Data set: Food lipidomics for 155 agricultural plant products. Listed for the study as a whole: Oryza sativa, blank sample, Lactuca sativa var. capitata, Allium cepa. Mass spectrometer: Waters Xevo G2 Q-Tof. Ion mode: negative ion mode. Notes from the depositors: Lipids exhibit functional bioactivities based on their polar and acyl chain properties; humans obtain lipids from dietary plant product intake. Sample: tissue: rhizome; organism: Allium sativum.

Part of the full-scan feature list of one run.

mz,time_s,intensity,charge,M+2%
137.009,634,9.8e1,-,-
134.039,635,1.4e2,-,-
148.053,635,1.2e2,-,-
219.843,635,3.8e2,-,-
695.475,635,2.4e2,-,-
319.226,635,2.2e2,-,-
158.976,635,4.8e2,-,-
430.634,635,2.1e2,-,-
485.266,635,4.9e2,-,-
120.055,636,2.4e2,-,-
144.876,637,3.7e2,-,-
671.455,637,3.5e2,-,-
324.708,637,2.3e2,-,-
191.856,637,9.9e1,-,-
219.846,637,4.9e2,-,-
300.207,637,1.9e2,-,-
695.464,638,3.4e2,-,-
182.837,638,1.5e2,-,-
150.066,638,1.5e2,-,-
119.947,638,1.3e2,-,-
162.891,638,1.1e2,-,-
197.810,638,2.8e2,-,-
324.713,638,1.8e2,-,-
288.757,638,1.1e2,-,-
197.805,638,3.0e2,-,-
201.959,638,1.7e2,-,-
189.859,638,1.4e2,-,-
320.721,638,3.9e2,-,-
109.042,639,4.3e2,-,-
231.934,639,2.8e2,-,-
119.023,639,2.0e2,-,-
162.841,639,1.3e2,-,-
204.931,639,2.1e2,-,-
121.041,640,1.6e2,-,-
146.877,640,1.3e2,-,-
696.469,641,1.7e2,-,-
137.007,641,1.6e2,-,-
221.841,641,4.8e2,-,-
197.809,641,3.9e2,-,-
320.717,641,3.2e2,-,-
130.990,641,1.1e2,-,-
123.056,641,1.8e2,-,-
672.466,641,3.4e2,-,-
106.037,641,1.7e2,-,-
195.814,642,3.0e2,-,-
671.466,642,2.9e2,-,-
187.945,642,1.3e2,-,-
218.883,642,1.0e2,-,-
261.890,642,2.0e2,-,-
146.967,642,4.0e2,-,-
187.941,642,1.1e2,-,-
286.759,642,1.1e2,-,-
324.719,643,3.9e2,-,-
160.895,643,1.9e2,-,-
695.467,643,4.1e2,-,-
324.709,643,1.7e2,-,-
137.035,643,1.1e2,-,-
300.201,644,2.7e2,-,-
144.882,644,4.7e2,-,-
255.822,644,2.6e2,-,-
119.025,644,2.6e2,-,-
119.947,644,1.1e2,-,-
199.801,644,2.1e2,-,-
142.884,645,4.1e2,-,-
243.901,645,1.4e2,-,-
219.842,645,1.7e2,-,-
671.472,645,4.2e2,-,-
182.836,645,2.0e2,-,-
318.725,645,1.6e2,-,-
124.049,645,1.0e2,-,-
432.631,646,1.2e2,-,-
187.941,646,1.1e2,-,-
139.006,646,3.5e2,-,-
261.894,646,1.6e2,-,-
158.976,647,4.6e2,-,-
144.883,647,3.2e2,-,-
219.843,647,2.7e2,-,-
243.903,648,1.6e2,-,-
231.941,648,4.2e2,-,-
124.050,648,1.3e2,-,-
162.841,649,1.4e2,-,-
137.037,649,1.1e2,-,-
299.198,649,4.5e2,-,-
221.839,649,2.2e2,-,-
139.003,649,1.4e2,-,-
221.843,649,1.3e2,-,-
107.026,650,1.4e2,-,-
120.057,650,1.3e2,-,-
319.225,651,1.9e2,-,-
157.930,651,1.9e2,-,-
123.057,651,1.8e2,-,-
182.838,651,1.6e2,-,-
110.039,651,1.1e2,-,-
671.465,651,2.6e2,-,-
180.862,651,2.1e2,-,-
320.719,652,4.6e2,-,-
106.043,652,1.6e2,-,-
255.821,652,1.3e2,-,-
221.847,652,3.6e2,-,-
248.925,652,1.8e2,-,-
121.041,652,1.4e2,-,-
142.882,652,3.5e2,-,-
199.806,652,1.8e2,-,-
491.364,652,1.3e2,-,-
164.836,653,2.2e2,-,-
160.896,653,2.1e2,-,-
225.927,653,1.4e2,-,-
148.052,653,1.2e2,-,-
282.915,653,1.4e2,-,-
124.055,653,3.7e2,-,-
146.966,654,4.4e2,-,-
122.034,654,1.4e2,-,-
137.016,654,1.3e2,-,-
139.008,654,1.5e2,-,-
219.843,654,2.9e2,-,-
219.848,655,2.3e2,-,-
672.460,655,1.7e2,-,-
320.714,655,2.4e2,-,-
158.889,655,1.5e2,-,-
322.712,655,2.8e2,-,-
318.723,656,2.8e2,-,-
137.037,656,1.6e2,-,-
127.050,656,1.5e2,-,-
195.814,656,3.2e2,-,-
485.276,656,1.2e2,-,-
123.056,656,3.1e2,-,-
671.457,656,2.2e2,-,-
182.832,656,1.6e2,-,-
299.201,657,4.8e2,-,-
158.894,657,2.1e2,-,-
144.883,657,4.4e2,-,-
142.885,657,2.0e2,-,-
319.221,657,1.4e2,-,-
201.963,658,1.2e2,-,-
231.934,658,2.3e2,-,-
344.184,658,1.2e2,-,-
129.938,659,1.3e2,-,-
197.810,659,3.8e2,-,-
695.465,659,2.9e2,-,-
187.942,659,2.1e2,-,-
671.461,660,2.5e2,-,-
297.868,660,1.2e2,-,-
100.936,661,4.9e2,-,-
199.803,661,2.6e2,-,-
133.041,661,1.7e2,-,-
243.961,661,1.3e2,-,-
148.052,661,1.3e2,-,-
432.632,662,1.5e2,-,-
158.976,662,4.4e2,-,-
139.011,662,2.1e2,-,-
119.950,662,1.0e2,-,-
134.892,662,1.4e2,-,-
130.042,663,1.4e2,-,-
318.716,663,1.8e2,-,-
322.718,663,3.7e2,-,-
696.474,663,2.2e2,-,-
134.032,663,1.0e2,-,-
219.846,663,2.0e2,-,-
324.710,663,1.6e2,-,-
187.946,663,1.3e2,-,-
144.883,664,3.9e2,-,-
144.058,664,1.0e2,-,-
695.469,664,3.0e2,-,-
195.809,665,2.4e2,-,-
156.897,665,1.0e2,-,-
430.622,665,3.1e2,-,-
119.948,665,2.6e2,-,-
148.051,665,1.7e2,-,-
673.486,665,1.4e2,-,-
299.197,666,4.9e2,-,-
221.842,666,2.5e2,-,-
134.036,666,1.6e2,-,-
146.881,666,1.4e2,-,-
121.039,666,1.3e2,-,-
324.719,666,2.3e2,-,-
243.898,666,1.7e2,-,-
160.842,667,2.5e2,-,-
197.806,667,2.7e2,-,-
204.935,667,9.9e1,-,-
124.054,667,2.8e2,-,-
106.043,668,2.9e2,-,-
134.034,669,2.8e2,-,-
141.938,669,1.7e2,-,-
191.858,669,1.4e2,-,-
110.033,669,1.3e2,-,-
107.024,669,1.1e2,-,-
320.718,669,4.6e2,-,-
245.950,669,2.1e2,-,-
123.060,669,1.1e2,-,-
197.800,669,2.4e2,-,-
142.882,670,2.8e2,-,-
138.014,670,2.3e2,-,-
182.860,670,1.2e2,-,-
322.711,670,3.2e2,-,-
119.948,670,1.4e2,-,-
136.051,671,1.5e2,-,-
137.034,671,1.4e2,-,-
257.820,671,1.2e2,-,-
195.809,672,2.6e2,-,-
671.478,672,2.2e2,-,-
300.207,672,1.8e2,-,-
157.932,672,1.2e2,-,-
123.055,673,2.2e2,-,-
182.838,673,1.6e2,-,-
243.903,673,2.0e2,-,-
322.717,674,4.6e2,-,-
139.010,674,2.1e2,-,-
124.049,674,1.4e2,-,-
221.845,674,2.1e2,-,-
162.895,674,1.1e2,-,-
219.850,675,2.4e2,-,-
120.058,675,3.1e2,-,-
148.053,675,1.9e2,-,-
107.026,675,1.6e2,-,-
756.437,675,1.5e2,-,-
130.990,675,1.3e2,-,-
197.809,676,3.7e2,-,-
100.930,676,2.7e2,-,-
695.457,676,2.5e2,-,-
324.708,676,1.7e2,-,-
157.934,676,2.7e2,-,-
144.878,677,3.7e2,-,-
142.883,677,2.7e2,-,-
119.946,677,1.4e2,-,-
146.878,677,9.9e1,-,-
243.900,677,4.0e2,-,-
138.021,677,1.9e2,-,-
187.941,677,1.6e2,-,-
255.823,677,1.2e2,-,-
158.973,677,4.4e2,-,-
322.719,678,3.4e2,-,-
320.715,678,2.4e2,-,-
286.750,678,1.9e2,-,-
695.469,678,3.5e2,-,-
245.949,678,1.9e2,-,-
182.835,678,1.5e2,-,-
136.050,678,1.2e2,-,-
134.036,679,1.8e2,-,-
162.838,679,1.9e2,-,-
121.035,679,1.6e2,-,-
130.043,679,1.2e2,-,-
219.846,680,2.8e2,-,-
324.715,680,1.4e2,-,-
182.838,680,1.7e2,-,-
430.626,680,1.1e2,-,-
139.008,680,1.8e2,-,-
672.449,680,1.1e2,-,-
146.962,681,3.1e2,-,-
142.881,681,3.3e2,-,-
324.712,681,2.3e2,-,-
106.043,681,1.2e2,-,-
322.713,682,4.9e2,-,-
219.849,683,1.7e2,-,-
187.942,683,2.0e2,-,-
197.808,683,2.8e2,-,-
318.719,683,1.3e2,-,-
138.021,683,1.2e2,-,-
671.470,684,3.1e2,-,-
195.811,684,3.2e2,-,-
285.939,684,1.2e2,-,-
144.881,685,4.7e2,-,-
182.844,685,1.8e2,-,-
139.006,685,2.3e2,-,-
142.882,685,4.3e2,-,-
219.845,686,3.6e2,-,-
695.458,686,2.7e2,-,-
195.808,686,2.7e2,-,-
134.033,686,1.1e2,-,-
100.933,686,4.7e2,-,-
139.002,686,1.2e2,-,-
324.717,687,2.2e2,-,-
320.716,687,3.8e2,-,-
137.011,687,1.0e2,-,-
255.825,687,2.5e2,-,-
197.810,688,2.3e2,-,-
318.720,688,2.2e2,-,-
158.976,689,3.6e2,-,-
300.205,689,2.0e2,-,-
109.037,689,3.4e2,-,-
324.709,689,2.2e2,-,-
162.839,689,1.2e2,-,-
109.042,689,4.9e2,-,-
322.721,689,4.6e2,-,-
146.966,690,4.4e2,-,-
261.891,690,2.8e2,-,-
318.715,690,1.9e2,-,-
119.948,690,2.2e2,-,-
286.754,690,1.4e2,-,-
187.946,690,3.0e2,-,-
182.839,690,2.1e2,-,-
320.713,691,4.0e2,-,-
485.277,691,1.5e2,-,-
197.809,692,3.6e2,-,-
322.712,692,3.3e2,-,-
121.040,693,2.9e2,-,-
324.711,693,2.2e2,-,-
138.023,693,1.5e2,-,-
199.806,693,1.6e2,-,-
243.902,694,1.9e2,-,-
695.458,694,3.6e2,-,-
221.843,694,2.6e2,-,-
187.947,694,2.1e2,-,-
231.924,695,1.8e2,-,-
671.479,695,3.6e2,-,-
195.813,695,3.6e2,-,-
136.051,695,1.8e2,-,-
158.976,695,3.1e2,-,-
182.833,695,2.3e2,-,-
257.819,695,1.3e2,-,-
280.919,695,2.0e2,-,-
695.469,695,2.0e2,-,-
157.931,695,1.5e2,-,-
122.037,695,1.0e2,-,-
671.463,696,3.2e2,-,-
318.723,696,1.8e2,-,-
231.930,696,2.9e2,-,-
139.010,696,4.0e2,-,-
134.035,696,3.6e2,-,-
100.936,697,3.5e2,-,-
162.893,697,2.2e2,-,-
160.841,697,1.2e2,-,-
109.038,697,4.6e2,-,-
319.234,697,1.9e2,-,-
144.881,698,3.8e2,-,-
243.900,698,2.4e2,-,-
187.941,698,1.2e2,-,-
255.823,698,1.9e2,-,-
322.714,698,3.4e2,-,-
299.201,699,4.7e2,-,-
197.807,699,4.6e2,-,-
199.805,699,2.6e2,-,-
162.893,699,2.8e2,-,-
697.487,699,1.4e2,-,-
300.205,700,1.3e2,-,-
195.805,700,1.6e2,-,-
221.842,700,2.4e2,-,-
134.035,700,1.4e2,-,-
671.473,701,2.9e2,-,-
221.846,701,2.2e2,-,-
245.890,701,1.9e2,-,-
113.001,701,3.2e2,-,-
199.804,701,1.8e2,-,-
127.052,701,1.6e2,-,-
142.883,702,3.8e2,-,-
231.942,702,1.2e2,-,-
144.878,702,4.5e2,-,-
485.278,702,2.0e2,-,-
157.933,702,1.5e2,-,-
195.813,703,1.8e2,-,-
288.756,703,1.8e2,-,-
121.040,703,1.3e2,-,-
123.056,703,2.5e2,-,-
299.202,704,4.4e2,-,-
109.043,704,3.8e2,-,-
344.184,704,1.5e2,-,-
695.460,704,2.5e2,-,-
432.626,704,2.0e2,-,-
195.808,704,4.3e2,-,-
146.964,704,3.8e2,-,-
162.890,704,2.3e2,-,-
261.892,705,1.5e2,-,-
189.864,705,1.2e2,-,-
130.993,705,1.0e2,-,-
300.207,705,2.0e2,-,-
180.859,705,1.4e2,-,-
243.905,706,2.2e2,-,-
130.039,706,1.0e2,-,-
121.943,706,1.5e2,-,-
134.035,706,2.8e2,-,-
293.179,707,1.8e2,-,-
286.754,707,1.0e2,-,-
112.996,707,9.8e1,-,-
219.843,707,3.6e2,-,-
671.468,708,3.0e2,-,-
145.052,708,2.6e2,-,-
322.713,708,3.8e2,-,-
195.812,708,2.7e2,-,-
695.467,708,2.6e2,-,-
119.949,708,1.5e2,-,-
492.106,708,1.1e2,-,-
320.717,708,4.3e2,-,-
142.883,709,2.7e2,-,-
182.838,709,2.5e2,-,-
146.964,709,4.4e2,-,-
137.033,709,1.7e2,-,-
106.038,709,1.2e2,-,-
158.975,709,4.3e2,-,-
123.056,710,1.7e2,-,-
263.890,710,1.1e2,-,-
696.486,710,2.4e2,-,-
120.061,710,1.1e2,-,-
127.051,710,9.9e1,-,-
156.895,710,1.3e2,-,-
695.459,711,2.1e2,-,-
139.004,711,2.1e2,-,-
146.882,712,1.0e2,-,-
137.030,712,2.4e2,-,-
182.835,712,1.2e2,-,-
243.901,712,3.1e2,-,-
322.718,712,2.9e2,-,-
